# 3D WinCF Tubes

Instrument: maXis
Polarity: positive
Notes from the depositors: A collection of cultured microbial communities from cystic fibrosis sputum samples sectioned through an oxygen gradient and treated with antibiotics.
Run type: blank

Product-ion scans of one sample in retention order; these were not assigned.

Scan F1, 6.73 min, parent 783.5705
                m/z  relative abundance
           184.0720                 100
           780.5366                  19
           112.8568                  13
           176.0666                  12
           146.9828                  11
           195.0065                  11
           437.1989                  11
           422.9644                  10
            57.0615                  10
           722.5328                  10

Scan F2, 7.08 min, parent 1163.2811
                m/z  relative abundance
           242.2823                 100
           241.1231                  15
          1067.0360                  15
           419.8466                  14
           163.1960                  14
           884.8566                  14
           287.0520                  14
           922.0174                  13
           951.6552                  12
           194.1136                  12

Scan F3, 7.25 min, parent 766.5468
                m/z  relative abundance
           184.0750                 100
           577.5157                  69
           576.5002                  33
           627.5362                  29
           185.0807                  26
           629.5347                  23
           578.5343                  22
           257.8658                  21
           300.1718                  21
           120.0858                  21

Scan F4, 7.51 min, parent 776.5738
                m/z  relative abundance
           184.0722                 100
           185.0766                  23
           340.2920                  22
           721.4681                  20
           470.0696                  16
           313.2762                  15
           577.5336                  15
           409.1782                  14
           413.3385                  13
           596.5674                  13

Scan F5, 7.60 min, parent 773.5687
                m/z  relative abundance
           184.0737                 100
           195.0069                  21
           313.2717                  14
           693.9958                  13
           372.8095                  12
           104.1036                  11
            81.0655                  10
           432.6924                  10
           130.0050                  10
           313.3354                  10

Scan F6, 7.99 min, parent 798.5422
                m/z  relative abundance
           184.0728                 100
           185.0789                  20
           739.5197                  20
           611.4636                  18
           737.4517                  17
           182.0408                  13
           615.4911                  13
           234.9281                  13
           798.5508                  12
           186.0750                  12

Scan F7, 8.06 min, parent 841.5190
                m/z  relative abundance
           184.0715                 100
           782.5602                  48
            86.0955                  24
           723.4988                  19
           783.5696                  18
           599.5013                  17
           724.4846                  16
           141.1216                  16
           780.5583                  15
           725.5062                  15

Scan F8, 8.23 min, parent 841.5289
                m/z  relative abundance
           184.0720                 100
           782.5596                  33
           783.5818                  25
           780.5454                  24
           578.5156                  18
           723.4913                  15
           175.1340                  14
           655.5795                  14
           802.5092                  13
           249.0366                  12

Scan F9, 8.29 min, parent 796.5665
                m/z  relative abundance
           184.0717                 100
           185.0795                  35
           737.4570                  30
           656.5846                  18
           654.5407                  18
           668.5065                  18
           146.9798                  17
           653.5602                  17
           739.4709                  17
           659.5933                  16

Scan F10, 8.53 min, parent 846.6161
                m/z  relative abundance
           184.0717                 100
           807.9998                  29
           661.6161                  26
           577.5167                  19
           266.2614                  11
           126.9003                  11
           662.6132                  11
           178.0238                  10
           789.6091                  10
           117.0855                  10

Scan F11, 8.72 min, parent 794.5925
                m/z  relative abundance
           184.0721                 100
           605.5524                  30
           606.5543                  28
           185.0809                  20
           794.5845                  18
           737.4781                  18
           613.4778                  17
           653.5532                  14
           651.5232                  13
           607.5482                  11

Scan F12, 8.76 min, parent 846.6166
                m/z  relative abundance
           184.0733                 100
           782.5629                  20
           661.6116                  17
           662.6069                  14
           784.5704                  10
            86.0918                  10
           104.1084                  10
           808.0027                  10
           396.3405                   8
           725.6065                   8
